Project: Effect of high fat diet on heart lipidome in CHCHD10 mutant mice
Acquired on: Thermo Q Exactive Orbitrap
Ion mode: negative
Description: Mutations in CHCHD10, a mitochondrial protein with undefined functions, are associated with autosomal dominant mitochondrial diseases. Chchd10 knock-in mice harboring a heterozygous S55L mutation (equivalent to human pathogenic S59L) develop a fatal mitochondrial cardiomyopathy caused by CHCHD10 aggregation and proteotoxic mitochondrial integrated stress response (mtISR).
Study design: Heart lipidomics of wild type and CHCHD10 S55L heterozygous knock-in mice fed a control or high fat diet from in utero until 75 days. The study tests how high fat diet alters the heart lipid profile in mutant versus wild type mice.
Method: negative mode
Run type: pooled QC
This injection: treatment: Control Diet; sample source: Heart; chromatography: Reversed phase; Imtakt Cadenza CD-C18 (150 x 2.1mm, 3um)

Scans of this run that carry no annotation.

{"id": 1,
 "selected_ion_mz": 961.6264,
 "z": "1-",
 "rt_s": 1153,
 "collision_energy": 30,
 "msms": [[57.0693, 10], [78.9591, 19], [283.2433, 50], [327.2326, 100], [386.3957, 13], [446.3059, 16], [464.3153, 27], [577.2430, 21], [710.7289, 15], [774.5389, 79], [890.1553, 14], [955.4518, 15]]}

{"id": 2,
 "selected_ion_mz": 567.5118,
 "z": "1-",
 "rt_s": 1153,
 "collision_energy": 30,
 "msms": [[62.3399, 64], [65.6292, 66], [74.2574, 59], [75.2625, 65], [100.4546, 70], [112.3405, 65], [172.1527, 68], [201.4522, 66], [436.4442, 73], [521.5033, 100]]}

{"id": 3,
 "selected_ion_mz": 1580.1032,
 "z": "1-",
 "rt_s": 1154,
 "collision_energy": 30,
 "msms": [[91.8078, 86], [140.0117, 27], [297.2804, 100], [298.2826, 33], [327.2346, 47], [328.2357, 26], [540.7733, 25], [590.1185, 28], [775.5420, 33], [854.3413, 24], [1139.9785, 25], [1183.7305, 25], [1239.7937, 25], [1442.0433, 33]]}

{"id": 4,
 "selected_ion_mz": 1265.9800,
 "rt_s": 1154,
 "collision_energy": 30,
 "msms": [[51.0335, 69], [109.0325, 72], [198.2396, 72], [522.4563, 89], [1211.5936, 100]]}

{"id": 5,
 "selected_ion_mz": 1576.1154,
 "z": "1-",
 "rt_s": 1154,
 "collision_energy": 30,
 "msms": [[77.6367, 21], [85.4177, 21], [90.5867, 21], [91.8078, 100], [92.5349, 21], [111.3736, 23], [148.8100, 22], [205.0582, 26], [235.2037, 21], [283.2427, 46], [327.2321, 86], [420.3138, 22], [490.3304, 33], [953.5660, 27]]}

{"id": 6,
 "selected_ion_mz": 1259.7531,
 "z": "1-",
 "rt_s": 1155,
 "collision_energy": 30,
 "msms": [[71.0428, 12], [78.9589, 19], [152.9958, 100], [176.0410, 17], [229.8800, 18], [256.0315, 17], [278.7585, 18], [279.2321, 31], [309.2232, 18], [499.6557, 19], [1213.9465, 22]]}

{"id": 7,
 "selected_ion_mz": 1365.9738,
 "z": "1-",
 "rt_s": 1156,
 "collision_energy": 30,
 "msms": [[52.6255, 11], [52.8088, 12], [53.3435, 10], [59.7373, 11], [61.5584, 11], [61.9709, 11], [78.3727, 14], [86.4046, 12], [91.8077, 100], [228.6950, 14], [298.7320, 14], [301.3900, 16], [506.6739, 16]]}

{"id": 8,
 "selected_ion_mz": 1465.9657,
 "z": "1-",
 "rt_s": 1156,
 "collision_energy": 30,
 "msms": [[57.0688, 72], [63.9490, 60], [181.1943, 73], [193.1080, 100], [268.8445, 84]]}

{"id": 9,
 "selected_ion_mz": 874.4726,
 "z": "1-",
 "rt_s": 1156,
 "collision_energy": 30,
 "msms": [[78.9590, 100], [113.9405, 17], [141.9595, 17], [143.8396, 20], [168.0427, 21], [179.8924, 64], [196.8949, 75], [267.2693, 27], [312.9035, 21], [530.2336, 25]]}

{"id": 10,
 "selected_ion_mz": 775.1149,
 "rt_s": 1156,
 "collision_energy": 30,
 "msms": [[59.0134, 13], [78.9590, 25], [140.0119, 22], [177.1652, 4], [196.0382, 19], [249.1842, 5], [267.2687, 19], [283.2430, 51], [284.2468, 11], [327.2330, 100], [328.2370, 14], [446.3023, 15], [464.3147, 43], [465.3170, 6]]}

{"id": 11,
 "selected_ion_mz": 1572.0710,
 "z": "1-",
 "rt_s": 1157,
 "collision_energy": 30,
 "msms": [[78.4356, 22], [91.8095, 97], [103.5164, 24], [108.5781, 24], [121.8051, 24], [140.0117, 30], [263.7752, 25], [320.8437, 27], [327.2308, 100], [328.2393, 29], [762.0041, 33], [774.5460, 38], [1314.5133, 30], [1365.9849, 35]]}

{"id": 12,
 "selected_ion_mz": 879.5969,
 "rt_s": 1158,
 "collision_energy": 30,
 "msms": [[54.0082, 10], [100.9545, 13], [283.2659, 100], [284.2697, 16], [327.2319, 26], [329.2486, 28], [819.5720, 22], [820.5894, 16]]}
